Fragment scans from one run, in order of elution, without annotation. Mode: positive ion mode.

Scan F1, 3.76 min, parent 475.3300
        mass/charge  Relative intensity
=======================================
           144.8894                 882
           219.1059                 838
           221.8601                 808
           222.8632                 749
           233.0822                 735
           233.1308                 955
           262.9243                 749
           271.0439                 926
           279.1108                 749
           283.0815                 779
           307.1068                 867
           399.0659                 779
           419.3793                 999
           452.5434                 940

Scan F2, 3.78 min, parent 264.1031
        mass/charge  Relative intensity
=======================================
           125.0666                 103
           128.0443                 103
           133.0489                  79
           146.9930                  98
           169.0036                  95
           189.0341                  85
           198.9615                  82
           202.1208                 120
           202.1407                 124
           207.0826                  79
           208.9742                  84
           219.0706                  89
           260.9627                 104
           264.1009                 999

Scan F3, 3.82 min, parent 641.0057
        mass/charge  Relative intensity
=======================================
           237.1101                 139
           279.8827                 145
           396.9101                 154
           501.0669                 207
           516.8934                 145
           518.9949                 142
           581.5363                 165
           581.9832                 168
           602.0211                 429
           603.1185                 151
           622.0078                 210
           622.0524                 180
           625.0193                 165
           641.0061                 999

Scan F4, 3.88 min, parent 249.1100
        mass/charge  Relative intensity
=======================================
           115.0544                 111
           166.9365                 127
           170.0687                 126
           170.9991                 108
           181.0663                 100
           184.9241                 126
           184.9555                 113
           186.9921                 135
           201.0991                 135
           208.0461                 147
           213.0941                 106
           226.9551                 102
           242.0387                 122
           249.1080                 999

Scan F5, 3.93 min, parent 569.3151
        mass/charge  Relative intensity
=======================================
           132.9824                  82
           175.0304                  97
           239.0909                  77
           291.9292                  76
           328.1801                  85
           330.9983                  88
           399.4439                  86
           443.1582                  77
           458.0494                  97
           471.1973                  83
           483.1830                 101
           511.4512                 100
           511.9149                  77
           569.3107                 999

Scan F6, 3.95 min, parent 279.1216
        mass/charge  Relative intensity
=======================================
           101.9552                  80
           132.0546                 106
           146.1041                  84
           168.9520                  78
           184.9485                  77
           194.9426                  96
           200.0327                  81
           209.1614                  83
           221.0665                  77
           228.0088                 102
           257.1096                  97
           261.1108                 125
           275.0760                  80
           279.1191                 999

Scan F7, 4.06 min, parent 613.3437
        mass/charge  Relative intensity
=======================================
           274.9175                  82
           277.0103                  99
           289.9468                  91
           367.0171                  97
           378.3430                  90
           385.1398                  82
           403.4713                 108
           408.8539                  81
           477.9738                  84
           490.5515                  85
           519.8071                  99
           546.9830                  76
           596.7915                  78
           613.3405                 999

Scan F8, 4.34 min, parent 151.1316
        mass/charge  Relative intensity
=======================================
            91.0484                 133
           108.0833                  54
           110.0119                  78
           117.0577                  79
           119.0707                  76
           120.0771                 164
           122.0955                  56
           124.0206                  52
           125.0533                  62
           132.0013                 114
           134.0956                 332
           135.1036                 999
           136.1076                 167
           151.1310                 306

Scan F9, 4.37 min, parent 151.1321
        mass/charge  Relative intensity
=======================================
           103.0533                  55
           104.0578                  54
           110.0087                  66
           111.0454                  49
           115.0616                  56
           117.0684                  47
           120.0812                  66
           122.0933                  62
           125.9920                  65
           132.0036                 101
           134.0962                 477
           135.1035                 999
           136.1072                 154
           151.1293                 339

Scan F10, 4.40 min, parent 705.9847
        mass/charge  Relative intensity
=======================================
           392.9198                 142
           450.1233                 119
           466.2038                 119
           582.0359                 125
           602.0263                 196
           617.9645                 136
           619.9897                 112
           623.0460                 227
           638.1384                 140
           644.0076                 999
           645.0212                 147
           687.9822                 110
           704.3599                 110
           705.9854                 289

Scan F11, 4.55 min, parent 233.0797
        mass/charge  Relative intensity
=======================================
           101.9479                 153
           107.0450                  78
           119.9739                  89
           128.9829                  71
           154.9346                  72
           156.9477                  77
           157.0225                  75
           169.0761                  78
           170.0090                  93
           188.9677                  78
           192.9692                  90
           195.1483                  74
           225.1001                 105
           233.0772                 999

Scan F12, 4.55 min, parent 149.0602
        mass/charge  Relative intensity
=======================================
            87.0113                  67
           103.0533                  49
           105.0370                  51
           105.0562                  60
           106.0068                  70
           118.0805                  59
           120.0819                 135
           121.0904                  56
           132.0039                 147
           133.0099                  49
           134.0954                 466
           135.1032                 999
           136.1071                 135
           136.1242                  53

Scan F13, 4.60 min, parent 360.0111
        mass/charge  Relative intensity
=======================================
           165.0762                 280
           186.0980                 323
           227.1162                 999
           247.9418                 342
           255.1079                 411
           273.1250                 715
           274.1253                 411
           283.1101                 457
           292.9334                 288
           301.1140                 703
           301.1515                 380
           333.1459                 438
           340.9975                 284
           343.1275                 369

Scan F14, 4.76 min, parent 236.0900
        mass/charge  Relative intensity
=======================================
           129.0666                 104
           131.0002                  76
           163.0852                  77
           174.9384                  77
           183.9756                  84
           189.0889                 864
           190.0894                 147
           191.0635                  81
           194.9344                  74
           204.0668                  87
           216.9434                  73
           218.9649                  84
           219.1151                  84
           236.0892                 999

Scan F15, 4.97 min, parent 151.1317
        mass/charge  Relative intensity
=======================================
            94.0794                  49
           107.0731                  56
           111.0518                  42
           119.0455                  45
           119.0710                  36
           120.0822                 136
           121.0829                 100
           122.0164                  37
           124.0163                  36
           132.0030                  59
           134.0971                 203
           135.1038                 999
           136.1068                 172
           151.1285                 137

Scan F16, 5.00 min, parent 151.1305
        mass/charge  Relative intensity
=======================================
            93.0745                  44
           106.0649                  58
           108.0771                  47
           110.0119                  84
           112.0039                  44
           114.9891                  47
           116.8447                  58
           120.0819                 135
           125.0601                  55
           132.0112                  47
           134.0961                 312
           135.1032                 999
           136.1073                 120
           151.1306                 237

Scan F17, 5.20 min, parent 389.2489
        mass/charge  Relative intensity
=======================================
           187.0413                 154
           195.1179                 144
           214.9985                 164
           225.1033                 193
           237.0277                 180
           258.1736                 166
           267.1538                 144
           273.0697                 154
           277.0933                 142
           288.9956                 171
           328.9417                 164
           349.0070                 166
           349.0551                 169
           389.2499                 999

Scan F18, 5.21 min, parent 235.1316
        mass/charge  Relative intensity
=======================================
           131.0047                 105
           137.9695                 115
           154.0541                 191
           155.0041                 125
           174.9884                  92
           177.1088                 123
           180.0662                 119
           191.9450                  90
           193.9936                  88
           198.0897                 131
           199.0432                 117
           206.1759                 127
           232.9244                 125
           235.1288                 999

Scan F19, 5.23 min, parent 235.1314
        mass/charge  Relative intensity
=======================================
           140.0649                  91
           154.0788                  97
           160.9995                 123
           171.9843                 134
           173.9211                 108
           178.9995                 100
           183.9998                 126
           192.9527                 111
           201.1009                  97
           203.8649                 106
           218.1115                 111
           221.9966                 113
           233.1122                  97
           235.1301                 999

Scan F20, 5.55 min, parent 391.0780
        mass/charge  Relative intensity
=======================================
           149.0214                 317
           166.9816                 295
           240.0584                 299
           241.0556                 282
           255.0766                 317
           257.0779                 321
           259.0505                 312
           260.0669                 339
           269.0853                 348
           297.9861                 299
           332.0604                 282
           345.7660                 321
           348.9991                 876
           391.0758                 999

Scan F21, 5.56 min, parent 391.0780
        mass/charge  Relative intensity
=======================================
           149.0222                 164
           165.9769                 212
           166.9875                 577
           243.0758                 273
           249.0712                 308
           255.0738                 273
           268.0025                 177
           268.0710                 166
           269.0709                 398
           277.0715                 173
           316.0723                 275
           349.0048                 168
           360.0025                 230
           391.0740                 999

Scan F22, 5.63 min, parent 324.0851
        mass/charge  Relative intensity
=======================================
           114.0627                  85
           157.0968                 999
           159.1320                 135
           165.9832                 131
           178.9917                  87
           194.0114                 157
           229.1584                 139
           237.0167                 409
           238.0164                 146
           263.1267                 113
           264.1686                 100
           275.1120                  98
           278.0417                  85
           282.0114                 135

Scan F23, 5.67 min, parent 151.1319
        mass/charge  Relative intensity
=======================================
           106.0585                  33
           108.0730                  64
           109.0892                  29
           118.0667                  36
           120.0801                  61
           122.0968                  59
           124.0159                  41
           127.9882                  33
           132.0090                  53
           134.0959                 350
           135.1042                 999
           136.1039                  72
           146.0297                  39
           151.1314                 199

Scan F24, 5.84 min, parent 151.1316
        mass/charge  Relative intensity
=======================================
            88.0149                  42
           103.0535                  53
           106.0611                  43
           106.0748                  43
           110.0086                  69
           120.0808                 142
           122.0208                  53
           122.0969                  67
           132.0015                  47
           133.0881                  41
           134.0966                 543
           135.1038                 999
           136.1063                 160
           151.1313                 218

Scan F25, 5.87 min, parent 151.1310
        mass/charge  Relative intensity
=======================================
            48.9425                  26
            77.9258                  27
            95.0743                  36
            97.9916                  32
           105.0572                  29
           110.0101                  34
           116.9717                  30
           120.0792                  91
           128.0603                  21
           132.0028                  24
           134.0963                 380
           135.1040                 999
           136.1068                 174
           151.1292                 172

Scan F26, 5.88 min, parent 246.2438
        mass/charge  Relative intensity
=======================================
           106.0899                  74
           145.0166                  64
           151.1092                  64
           151.1483                  84
           158.0619                  88
           159.9692                  63
           162.9557                 102
           165.0149                  64
           169.1178                  85
           179.1835                  91
           190.9869                  87
           212.0237                  67
           222.9557                  66
           246.2412                 999

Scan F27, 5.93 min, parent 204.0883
        mass/charge  Relative intensity
=======================================
           101.9480                 205
           105.9410                 138
           133.0170                 110
           142.9771                 112
           145.0166                  91
           160.9902                  97
           161.0483                 128
           162.0069                  91
           174.1255                  91
           182.0775                 128
           188.0247                 118
           198.0086                  95
           202.2158                 999
           204.0876                 134

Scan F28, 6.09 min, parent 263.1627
        mass/charge  Relative intensity
=======================================
            97.0580                 106
           101.9473                  94
           118.9429                  91
           137.0571                  99
           152.9544                  96
           159.9716                  89
           160.0622                 132
           183.0832                 120
           185.1030                  91
           207.1344                  83
           215.2204                  97
           220.9365                  84
           261.1299                 374
           263.1601                 999

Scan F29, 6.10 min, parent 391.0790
        mass/charge  Relative intensity
=======================================
           124.0163                 428
           154.0690                 421
           165.9811                 489
           231.9748                 469
           249.0713                 455
           267.1236                 469
           269.1049                 449
           316.9680                 489
           325.0514                 449
           348.9997                 809
           350.0125                 428
           357.9955                 442
           360.0075                 999
           391.0755                 748

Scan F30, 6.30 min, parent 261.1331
        mass/charge  Relative intensity
=======================================
            98.9732                 122
           109.0954                 138
           158.9287                 216
           159.0618                 154
           174.1313                 138
           174.9938                 133
           178.9118                 119
           187.9843                 145
           197.0101                 135
           201.0842                 126
           215.9860                 138
           220.1268                 122
           222.9230                 122
           261.1312                 999

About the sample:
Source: Streptococcus mitis
Mass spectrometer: maXis
Material: biofilm extract
Study: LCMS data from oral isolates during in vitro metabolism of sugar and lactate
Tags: oral bacteria
Accession: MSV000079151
